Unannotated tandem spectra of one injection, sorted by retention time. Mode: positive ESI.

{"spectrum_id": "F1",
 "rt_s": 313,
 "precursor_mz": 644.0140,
 "m_z": [102.0328, 308.0536, 383.1409, 397.0556, 410.8755, 539.9865, 593.2051, 640.5443, 641.0097, 644.0148],
 "i": [44, 38, 49, 60, 48, 42, 41, 38, 110, 999]}

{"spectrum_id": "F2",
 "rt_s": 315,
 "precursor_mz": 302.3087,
 "m_z": [140.0705, 177.1515, 229.1459, 230.9727, 237.9959, 249.1831, 251.1041, 257.0702, 277.8924, 302.3049],
 "i": [38, 64, 42, 38, 40, 59, 48, 42, 45, 999]}

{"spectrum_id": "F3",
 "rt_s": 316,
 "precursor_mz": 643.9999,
 "m_z": [77.0178, 196.0638, 225.0182, 400.0043, 452.2246, 595.0182, 602.0276, 640.0580, 641.0090, 644.0079],
 "i": [33, 30, 35, 34, 36, 31, 32, 32, 110, 999]}

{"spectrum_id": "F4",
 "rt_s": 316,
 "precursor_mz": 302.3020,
 "m_z": [88.0764, 119.0138, 152.0172, 167.0669, 258.2724, 284.2948, 287.0020, 289.0883, 300.3224, 302.3035],
 "i": [78, 58, 63, 63, 158, 102, 78, 63, 83, 999]}

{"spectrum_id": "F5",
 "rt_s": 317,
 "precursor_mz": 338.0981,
 "m_z": [135.0835, 182.9944, 201.8594, 236.0503, 257.1998, 280.0522, 281.9993, 303.2245, 305.0363, 331.2090],
 "i": [874, 549, 650, 899, 999, 624, 525, 799, 699, 624]}

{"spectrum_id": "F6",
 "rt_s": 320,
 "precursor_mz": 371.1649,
 "m_z": [247.9354, 268.2552, 269.2679, 296.9308, 327.9630, 348.6950, 348.9963, 350.1208, 369.2796, 371.1676],
 "i": [503, 999, 293, 330, 346, 338, 308, 278, 293, 308]}

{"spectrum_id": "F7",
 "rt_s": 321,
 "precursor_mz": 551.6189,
 "m_z": [270.9679, 298.3468, 369.3390, 371.9860, 384.0994, 450.2171, 478.2182, 526.1009, 530.9933, 549.2155],
 "i": [419, 999, 370, 444, 382, 358, 370, 728, 370, 407]}

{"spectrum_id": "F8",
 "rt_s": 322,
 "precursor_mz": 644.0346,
 "m_z": [152.9449, 195.0342, 196.9976, 221.1400, 267.9252, 317.0611, 427.2285, 463.0919, 602.6922, 641.0065],
 "i": [490, 528, 547, 848, 547, 999, 565, 660, 716, 509]}

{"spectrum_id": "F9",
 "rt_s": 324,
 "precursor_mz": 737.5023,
 "m_z": [84.0792, 110.9200, 481.3180, 532.1986, 554.9589, 643.9951, 684.1202, 716.5022, 735.1632, 737.5029],
 "i": [25, 26, 26, 27, 32, 26, 26, 25, 30, 999]}

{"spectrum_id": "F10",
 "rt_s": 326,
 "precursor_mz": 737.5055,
 "m_z": [216.9869, 292.2162, 371.9907, 428.0699, 481.4020, 505.3435, 563.8251, 717.1149, 734.6187, 737.5001],
 "i": [12, 12, 14, 14, 12, 14, 12, 14, 14, 999]}

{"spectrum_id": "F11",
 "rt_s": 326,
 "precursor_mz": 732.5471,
 "m_z": [117.0867, 135.1065, 175.1299, 184.0753, 233.1715, 508.4935, 557.0834, 561.8040, 635.2986, 732.5552],
 "i": [858, 434, 423, 999, 358, 358, 380, 413, 358, 543]}

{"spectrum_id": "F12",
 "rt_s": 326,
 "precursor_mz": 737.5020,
 "m_z": [184.0736, 353.0250, 403.1907, 454.1027, 543.9910, 734.4476, 734.5349, 735.4883, 735.5797, 737.5043],
 "i": [30, 18, 17, 17, 17, 22, 26, 22, 17, 999]}

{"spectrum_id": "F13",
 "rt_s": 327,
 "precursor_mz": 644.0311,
 "m_z": [168.0439, 294.9594, 311.2657, 317.0676, 506.8868, 558.9236, 602.0392, 611.9996, 639.0338, 641.4136],
 "i": [565, 405, 391, 999, 405, 420, 637, 449, 405, 507]}

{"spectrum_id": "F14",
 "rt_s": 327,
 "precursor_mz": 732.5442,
 "m_z": [184.0770, 255.8914, 305.9924, 410.0331, 468.7861, 563.3998, 597.9510, 614.4884, 676.9813, 732.5523],
 "i": [999, 455, 379, 405, 455, 455, 379, 430, 417, 619]}

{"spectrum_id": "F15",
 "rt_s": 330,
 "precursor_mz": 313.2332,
 "m_z": [149.0613, 181.0125, 205.1613, 245.0701, 250.0769, 271.2887, 277.1821, 278.1380, 311.2639, 313.2350],
 "i": [412, 47, 69, 69, 73, 49, 75, 51, 73, 999]}

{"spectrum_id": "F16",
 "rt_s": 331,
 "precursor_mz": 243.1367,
 "m_z": [85.0987, 109.1003, 168.9798, 181.0129, 222.0023, 243.1357],
 "i": [101, 43, 46, 57, 33, 999]}

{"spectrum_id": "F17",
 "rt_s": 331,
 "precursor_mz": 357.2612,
 "m_z": [97.0977, 149.0596, 185.0081, 256.7847, 271.0805, 273.0699, 311.9575, 316.1585, 329.0000, 357.2586],
 "i": [66, 71, 74, 115, 82, 74, 66, 63, 68, 999]}

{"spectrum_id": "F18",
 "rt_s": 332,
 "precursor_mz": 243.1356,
 "m_z": [146.9949, 153.0540, 166.0160, 180.0195, 180.1837, 199.9603, 203.9622, 219.0330, 239.0683, 243.1369],
 "i": [26, 36, 47, 42, 36, 31, 35, 28, 47, 999]}

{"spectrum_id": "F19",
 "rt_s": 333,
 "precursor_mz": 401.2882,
 "m_z": [111.1198, 115.9638, 133.9626, 198.0198, 203.9679, 208.9626, 361.2346, 366.9985, 377.9644, 401.2883],
 "i": [96, 76, 96, 85, 79, 102, 120, 164, 123, 999]}

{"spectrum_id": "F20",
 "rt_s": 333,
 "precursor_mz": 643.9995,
 "m_z": [124.0257, 246.1132, 279.1944, 425.4166, 512.5656, 564.0161, 574.0091, 605.2357, 640.9927, 644.0054],
 "i": [77, 75, 85, 80, 80, 75, 69, 75, 115, 999]}

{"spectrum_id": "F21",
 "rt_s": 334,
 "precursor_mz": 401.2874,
 "m_z": [133.9697, 179.0130, 318.0019, 356.9902, 361.0392, 367.0006, 367.9966, 378.0014, 399.3077, 401.2848],
 "i": [334, 191, 133, 184, 143, 433, 235, 406, 256, 999]}

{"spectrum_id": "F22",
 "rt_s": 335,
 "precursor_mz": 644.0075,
 "m_z": [155.0084, 203.1147, 245.1331, 314.0087, 327.2041, 393.9666, 483.7101, 552.7425, 623.0229, 644.0121],
 "i": [94, 80, 72, 75, 80, 80, 80, 75, 83, 999]}

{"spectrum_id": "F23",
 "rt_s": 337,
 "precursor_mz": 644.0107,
 "m_z": [193.1064, 243.0635, 337.2111, 385.0298, 475.8513, 494.0424, 524.0441, 602.0124, 641.0194, 644.0106],
 "i": [112, 99, 104, 99, 85, 83, 75, 130, 85, 999]}

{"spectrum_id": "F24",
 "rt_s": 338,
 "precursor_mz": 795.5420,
 "m_z": [86.0951, 361.1560, 403.8781, 404.1745, 477.0405, 538.5206, 617.0801, 753.1468, 793.0148, 795.5468],
 "i": [82, 109, 88, 118, 88, 161, 115, 88, 103, 999]}

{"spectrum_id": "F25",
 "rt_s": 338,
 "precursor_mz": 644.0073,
 "m_z": [173.0246, 199.9824, 317.0627, 359.8491, 452.8776, 505.0942, 591.3490, 602.0352, 640.9977, 644.0130],
 "i": [130, 103, 195, 92, 95, 103, 125, 81, 109, 999]}

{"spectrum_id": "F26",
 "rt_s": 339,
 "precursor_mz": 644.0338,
 "m_z": [100.9466, 149.0085, 221.1238, 312.9920, 492.9552, 504.8609, 536.0380, 549.3278, 602.9224, 641.4946],
 "i": [736, 763, 763, 815, 789, 736, 789, 999, 841, 894]}

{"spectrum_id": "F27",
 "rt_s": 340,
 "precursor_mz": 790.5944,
 "m_z": [168.0417, 172.8276, 184.0712, 286.9947, 357.8928, 526.9253, 702.8389, 743.3087, 758.6833, 788.8914],
 "i": [999, 562, 827, 531, 531, 609, 531, 562, 656, 468]}

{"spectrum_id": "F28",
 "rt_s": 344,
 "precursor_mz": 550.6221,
 "m_z": [155.0078, 217.0253, 298.3462, 299.3215, 299.3506, 322.9970, 339.2081, 409.1214, 471.9030, 550.6270],
 "i": [21, 23, 134, 34, 28, 20, 21, 21, 20, 999]}

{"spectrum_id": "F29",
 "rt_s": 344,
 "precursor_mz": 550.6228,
 "m_z": [161.0007, 189.0609, 192.8868, 298.3433, 299.3590, 336.2347, 483.9793, 497.5450, 515.9385, 550.6305],
 "i": [15, 21, 20, 125, 17, 17, 18, 17, 16, 999]}

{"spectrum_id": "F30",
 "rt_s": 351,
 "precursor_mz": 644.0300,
 "m_z": [176.9639, 207.0055, 290.9497, 298.9699, 320.1443, 346.2033, 558.6061, 569.8241, 591.0330, 613.2109],
 "i": [577, 599, 622, 666, 555, 533, 644, 577, 577, 999]}

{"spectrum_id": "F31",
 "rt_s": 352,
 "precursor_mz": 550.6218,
 "m_z": [252.8388, 296.3351, 298.3430, 338.2152, 341.3017, 381.3064, 420.9358, 438.7320, 455.0323, 466.7854],
 "i": [282, 367, 999, 316, 248, 248, 341, 393, 248, 265]}

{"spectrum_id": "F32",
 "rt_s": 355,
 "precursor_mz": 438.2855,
 "m_z": [204.9309, 249.1847, 273.9682, 277.0537, 313.2166, 332.9874, 374.2431, 397.9937, 421.3550, 438.2868],
 "i": [88, 82, 91, 74, 74, 79, 79, 77, 71, 999]}

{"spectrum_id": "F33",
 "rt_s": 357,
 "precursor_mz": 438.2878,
 "m_z": [114.9412, 149.9414, 194.0946, 233.0352, 247.9565, 285.1631, 366.9909, 406.7621, 415.6677, 438.2899],
 "i": [43, 49, 53, 47, 39, 53, 43, 56, 51, 999]}

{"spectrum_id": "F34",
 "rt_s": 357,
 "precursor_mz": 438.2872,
 "m_z": [80.9480, 132.0991, 252.9934, 309.0043, 347.1777, 355.2108, 361.3074, 367.0428, 419.4961, 438.2852],
 "i": [81, 106, 103, 94, 85, 88, 135, 116, 97, 999]}

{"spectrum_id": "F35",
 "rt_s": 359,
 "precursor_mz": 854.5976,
 "m_z": [86.1033, 233.0794, 348.0478, 358.9575, 396.7357, 405.3227, 696.0110, 779.4003, 790.9251, 854.5935],
 "i": [146, 146, 84, 84, 81, 107, 81, 94, 91, 999]}

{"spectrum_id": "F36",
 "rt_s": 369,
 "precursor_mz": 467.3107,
 "m_z": [113.0575, 260.0468, 270.8796, 369.8064, 376.9836, 394.0394, 411.0938, 422.0267, 422.8130, 467.3105],
 "i": [69, 66, 80, 69, 69, 69, 72, 143, 69, 999]}

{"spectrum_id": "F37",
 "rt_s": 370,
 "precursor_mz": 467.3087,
 "m_z": [81.0298, 84.9638, 117.0862, 241.0042, 290.6790, 304.0635, 398.0544, 440.1883, 464.2898, 467.3152],
 "i": [105, 100, 88, 94, 97, 85, 94, 97, 152, 999]}

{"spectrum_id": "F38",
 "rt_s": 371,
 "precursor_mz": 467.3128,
 "m_z": [117.0867, 216.1493, 223.0928, 253.9947, 261.1493, 280.9784, 369.9112, 388.0139, 456.3208, 467.3096],
 "i": [41, 41, 44, 52, 52, 53, 48, 53, 44, 999]}

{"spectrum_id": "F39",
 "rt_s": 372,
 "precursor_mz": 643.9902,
 "m_z": [183.0049, 282.9182, 288.9583, 304.8270, 314.2874, 318.0679, 386.2733, 474.1134, 526.9347, 636.9554],
 "i": [692, 666, 640, 820, 640, 999, 666, 717, 717, 845]}

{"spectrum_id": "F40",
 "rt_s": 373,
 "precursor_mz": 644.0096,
 "m_z": [99.1204, 185.9478, 333.1790, 337.1776, 372.8743, 424.9113, 535.0137, 587.1190, 597.9864, 644.0094],
 "i": [105, 69, 74, 74, 71, 76, 108, 90, 108, 999]}

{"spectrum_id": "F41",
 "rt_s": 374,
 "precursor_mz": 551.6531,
 "m_z": [223.1416, 289.1393, 296.3289, 297.2906, 298.3494, 299.3640, 369.3472, 504.8563, 542.8003, 549.6155],
 "i": [169, 275, 245, 234, 999, 158, 152, 169, 216, 222]}

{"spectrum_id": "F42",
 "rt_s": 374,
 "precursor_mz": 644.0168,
 "m_z": [119.0461, 179.0188, 194.0670, 214.1074, 279.0688, 333.1190, 379.0780, 555.5143, 641.0020, 644.0189],
 "i": [86, 98, 98, 86, 104, 95, 89, 86, 89, 999]}

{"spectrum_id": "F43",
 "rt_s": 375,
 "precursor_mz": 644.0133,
 "m_z": [317.0749, 329.1711, 423.0046, 549.5203, 596.8937, 600.8964, 602.0293, 641.7078, 641.9805, 644.0142],
 "i": [90, 82, 85, 82, 101, 79, 77, 85, 96, 999]}

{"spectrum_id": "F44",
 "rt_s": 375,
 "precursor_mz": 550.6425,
 "m_z": [95.0811, 102.9681, 110.0732, 117.9987, 262.8309, 298.3451, 452.0423, 473.1971, 486.4948, 512.0063],
 "i": [227, 221, 221, 214, 303, 999, 221, 234, 255, 207]}

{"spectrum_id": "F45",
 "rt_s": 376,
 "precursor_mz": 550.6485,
 "m_z": [112.9987, 248.1765, 270.9742, 296.3308, 298.3469, 299.3475, 311.0220, 400.2198, 499.3289, 547.5028],
 "i": [121, 112, 121, 508, 999, 166, 116, 121, 241, 116]}

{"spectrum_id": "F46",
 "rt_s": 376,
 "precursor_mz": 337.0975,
 "m_z": [80.9472, 122.0592, 175.0369, 205.9498, 249.1872, 263.1325, 278.9453, 283.9333, 297.1719, 331.2003],
 "i": [950, 438, 585, 487, 512, 999, 804, 585, 585, 633]}

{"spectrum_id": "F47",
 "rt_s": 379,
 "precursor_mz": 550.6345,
 "m_z": [115.0749, 137.0878, 140.0763, 217.2020, 296.3408, 298.3437, 353.2284, 532.0630, 548.8195, 550.6279],
 "i": [16, 15, 16, 16, 36, 110, 15, 24, 24, 999]}

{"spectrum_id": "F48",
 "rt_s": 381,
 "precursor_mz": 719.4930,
 "m_z": [184.0760, 292.1104, 294.2899, 307.2834, 332.0786, 514.0894, 577.5219, 594.8738, 715.5261, 719.4905],
 "i": [161, 90, 96, 129, 100, 106, 122, 112, 125, 999]}

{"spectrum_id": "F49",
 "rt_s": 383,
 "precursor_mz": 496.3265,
 "m_z": [99.1157, 133.0260, 149.0021, 155.0072, 159.0028, 186.1228, 260.0511, 261.0182, 313.2722, 360.0404],
 "i": [480, 639, 500, 600, 620, 520, 819, 540, 999, 480]}

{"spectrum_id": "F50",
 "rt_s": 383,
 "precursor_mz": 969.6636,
 "m_z": [133.9701, 165.1362, 313.2054, 566.0613, 651.3780, 761.6296, 837.8876, 961.7498, 964.7200, 969.6578],
 "i": [90, 105, 78, 108, 90, 90, 84, 84, 117, 999]}

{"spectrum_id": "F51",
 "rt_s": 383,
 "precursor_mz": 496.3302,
 "m_z": [86.0565, 117.0883, 134.0543, 166.0956, 175.1328, 191.0636, 354.3301, 456.3093, 494.3250, 496.3302],
 "i": [46, 91, 47, 59, 77, 44, 62, 46, 44, 999]}

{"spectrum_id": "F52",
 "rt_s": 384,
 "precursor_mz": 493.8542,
 "m_z": [89.0610, 117.0942, 175.1293, 186.1225, 282.0664, 293.1417, 326.8599, 330.1255, 396.8180, 463.1764],
 "i": [588, 999, 862, 901, 646, 588, 627, 588, 568, 607]}

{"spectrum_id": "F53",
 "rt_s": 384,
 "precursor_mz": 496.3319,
 "m_z": [88.0388, 117.0923, 175.1375, 210.1229, 313.2789, 353.3034, 355.1220, 369.9756, 460.0206, 496.3295],
 "i": [43, 54, 43, 40, 38, 55, 29, 30, 38, 999]}

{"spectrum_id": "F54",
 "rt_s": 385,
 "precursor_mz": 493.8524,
 "m_z": [99.0739, 100.8879, 117.0881, 195.2153, 215.1531, 255.1593, 308.9958, 311.2633, 381.2896, 463.0458],
 "i": [693, 571, 999, 653, 775, 734, 958, 571, 877, 612]}

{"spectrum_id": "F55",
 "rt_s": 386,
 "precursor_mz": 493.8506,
 "m_z": [117.0909, 186.1292, 201.1239, 216.1511, 244.1628, 256.1613, 291.2173, 401.9288, 462.0266, 485.3374],
 "i": [845, 999, 826, 730, 653, 672, 960, 634, 941, 692]}

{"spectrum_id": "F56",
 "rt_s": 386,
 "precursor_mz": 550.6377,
 "m_z": [117.9975, 131.0297, 243.1243, 280.9796, 298.3467, 322.2975, 372.0824, 452.1160, 548.2925, 550.6300],
 "i": [19, 23, 20, 21, 156, 23, 20, 19, 18, 999]}

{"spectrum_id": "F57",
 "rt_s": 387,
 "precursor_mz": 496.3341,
 "m_z": [81.0310, 81.0701, 175.1309, 235.1576, 291.0482, 342.1101, 391.2285, 492.1479, 493.3195, 496.3279],
 "i": [91, 81, 55, 59, 78, 63, 62, 60, 107, 999]}

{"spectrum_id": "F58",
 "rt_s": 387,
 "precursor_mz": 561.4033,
 "m_z": [95.0855, 207.0596, 345.1260, 350.8874, 371.2477, 460.9343, 476.6532, 499.2589, 548.4858, 561.3950],
 "i": [117, 82, 120, 86, 89, 86, 117, 89, 96, 999]}

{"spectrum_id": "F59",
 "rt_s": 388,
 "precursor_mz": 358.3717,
 "m_z": [86.0932, 88.0740, 95.0863, 149.0760, 163.0742, 243.1296, 303.0069, 331.9452, 335.9513, 358.3686],
 "i": [68, 76, 68, 66, 66, 108, 58, 71, 58, 999]}

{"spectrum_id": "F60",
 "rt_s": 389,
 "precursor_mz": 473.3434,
 "m_z": [117.0694, 117.0887, 137.1084, 153.0275, 175.1324, 201.9842, 204.0535, 346.7737, 470.8414, 473.3442],
 "i": [107, 149, 101, 79, 221, 95, 76, 73, 76, 999]}

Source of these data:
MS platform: impact
Run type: blank
Method: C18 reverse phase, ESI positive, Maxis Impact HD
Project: Malawi Legume Study
